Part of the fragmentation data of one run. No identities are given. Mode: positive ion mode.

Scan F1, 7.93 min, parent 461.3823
(165.087 | 568)
(210.140 | 636)
(303.279 | 590)
(321.250 | 681)
(323.136 | 590)
(349.249 | 715)
(393.311 | 590)
(459.370 | 999)
(459.400 | 670)
(461.386 | 829)

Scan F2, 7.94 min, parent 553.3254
(147.062 | 160)
(197.139 | 143)
(299.232 | 573)
(349.252 | 236)
(359.714 | 140)
(511.479 | 143)
(534.621 | 194)
(550.329 | 219)
(551.425 | 440)
(553.327 | 999)

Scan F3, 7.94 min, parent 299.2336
(83.079 | 683)
(110.052 | 657)
(111.098 | 618)
(125.997 | 631)
(151.106 | 565)
(153.044 | 565)
(171.128 | 749)
(172.135 | 999)
(209.051 | 736)
(247.151 | 723)

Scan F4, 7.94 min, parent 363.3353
(123.096 | 547)
(135.131 | 358)
(179.164 | 999)
(225.170 | 308)
(239.085 | 308)
(293.245 | 383)
(305.195 | 609)
(319.238 | 377)
(331.277 | 496)
(361.270 | 308)

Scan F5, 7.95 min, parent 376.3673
(133.119 | 458)
(136.145 | 458)
(193.052 | 486)
(245.255 | 495)
(293.212 | 999)
(294.927 | 486)
(305.171 | 431)
(325.165 | 504)
(329.233 | 687)
(376.362 | 641)

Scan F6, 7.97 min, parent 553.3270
(93.082 | 78)
(175.109 | 91)
(203.080 | 81)
(261.706 | 84)
(299.249 | 78)
(301.244 | 91)
(474.408 | 80)
(533.319 | 81)
(551.429 | 175)
(553.323 | 999)

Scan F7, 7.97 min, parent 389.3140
(121.084 | 347)
(129.006 | 313)
(151.133 | 544)
(197.010 | 380)
(199.049 | 313)
(211.979 | 360)
(255.099 | 347)
(313.210 | 333)
(335.285 | 333)
(343.239 | 999)

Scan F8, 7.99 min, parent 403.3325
(150.153 | 363)
(236.994 | 424)
(295.242 | 348)
(319.238 | 605)
(337.242 | 999)
(337.285 | 348)
(345.274 | 356)
(345.295 | 340)
(401.356 | 681)
(403.335 | 454)

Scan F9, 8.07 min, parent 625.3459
(192.140 | 176)
(343.238 | 820)
(344.238 | 315)
(349.254 | 378)
(538.329 | 504)
(539.336 | 183)
(565.313 | 375)
(566.321 | 342)
(567.327 | 256)
(625.353 | 999)

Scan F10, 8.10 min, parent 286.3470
(105.083 | 553)
(123.127 | 478)
(131.101 | 468)
(135.102 | 468)
(175.049 | 553)
(185.153 | 468)
(196.106 | 489)
(199.156 | 468)
(215.273 | 489)
(225.163 | 999)

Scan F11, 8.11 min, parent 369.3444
(109.119 | 365)
(140.037 | 213)
(152.843 | 223)
(173.150 | 218)
(185.138 | 218)
(210.022 | 213)
(213.137 | 218)
(258.125 | 241)
(326.264 | 237)
(369.343 | 999)

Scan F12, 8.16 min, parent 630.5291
(186.147 | 999)
(243.976 | 319)
(263.186 | 368)
(277.173 | 347)
(283.145 | 326)
(332.296 | 368)
(376.369 | 493)
(419.384 | 340)
(447.348 | 340)
(483.355 | 326)

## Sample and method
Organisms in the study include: Acropora, Porites
Instrument: maXis
Material: coral or algae tissue disc
Extract: 70% methanol
Transect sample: E
Method: maXis qTOF positive mode
Setting: Starbuck island
Dataset: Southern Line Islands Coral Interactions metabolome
